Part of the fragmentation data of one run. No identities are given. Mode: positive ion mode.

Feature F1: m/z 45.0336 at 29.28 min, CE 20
42.6329 100

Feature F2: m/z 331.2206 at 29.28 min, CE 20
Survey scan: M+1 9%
57.0686 46
58.9035 6
61.0384 39
137.0493 6
157.9002 6
165.8970 9
178.9208 29
187.9205 27
209.9624 27
225.9360 32
227.9677 27
229.1459 6
256.9272 20
260.9162 6
298.1471 6
322.7786 6
331.2198 100

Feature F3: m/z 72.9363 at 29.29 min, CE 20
50.2283 12
51.4836 12
55.6048 14
55.9341 100
60.0501 12
60.1183 12
69.2651 12

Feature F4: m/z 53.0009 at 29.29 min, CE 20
52.1840 10
53.0023 100

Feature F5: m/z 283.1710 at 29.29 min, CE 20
40.0730 13
43.0544 75
45.0326 100
46.0366 61
55.0532 69
62.0939 13
69.0324 61
69.0742 63
85.8277 70
95.7672 13
201.4535 13
204.9081 13
226.2125 45
257.5354 13
259.1320 78
271.2737 13

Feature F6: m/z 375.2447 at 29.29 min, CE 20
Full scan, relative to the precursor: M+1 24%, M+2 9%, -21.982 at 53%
43.9503 4
57.9555 4
201.9548 8
227.9742 30
303.0521 4
307.2749 4
327.3351 4
327.9895 4
341.2994 6
375.2467 100

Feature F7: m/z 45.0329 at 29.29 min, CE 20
43.3005 100

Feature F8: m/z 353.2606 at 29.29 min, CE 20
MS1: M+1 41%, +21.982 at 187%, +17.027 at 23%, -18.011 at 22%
57.0686 100
127.9184 20
134.9561 20
218.8156 20
268.8849 75
292.8624 20
349.1389 20

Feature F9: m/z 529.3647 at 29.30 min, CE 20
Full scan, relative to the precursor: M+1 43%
44.9700 21
45.0331 100
63.0887 21
253.1397 98
292.2282 67
352.8373 21
357.0955 21
366.1936 21
370.7978 21
394.8487 88
451.6826 21
469.5260 21
475.2033 21
514.8937 21

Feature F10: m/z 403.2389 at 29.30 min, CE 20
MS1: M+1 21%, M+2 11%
80.0786 16
91.0539 16
139.0340 40
159.0079 100
195.1453 58
370.2169 16

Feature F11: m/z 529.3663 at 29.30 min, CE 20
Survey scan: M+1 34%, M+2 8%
45.0341 80
133.0855 80
140.0202 18
167.1031 94
167.1212 28
199.9483 18
234.1262 18
325.6992 18
353.0676 18
403.2162 100
414.4564 18
439.8231 18
462.1106 18
464.4923 18
465.4480 18
529.3632 64

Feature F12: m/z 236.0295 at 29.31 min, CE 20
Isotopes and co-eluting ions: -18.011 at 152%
67.0529 100
78.9372 27
82.8833 14
108.1418 16
154.9066 14
177.0147 59

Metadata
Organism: Homo sapiens
Mass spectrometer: Bruker TIMS tof MS
Material: urine
Extract: FASP filtrate
Sample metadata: chromatography: Reversed phase; Bruker Intensity Solo 1.8 C18-2 (2.1 × 100 mm 1.8 μm 90 Å); factor: Metabolite peak Area
Data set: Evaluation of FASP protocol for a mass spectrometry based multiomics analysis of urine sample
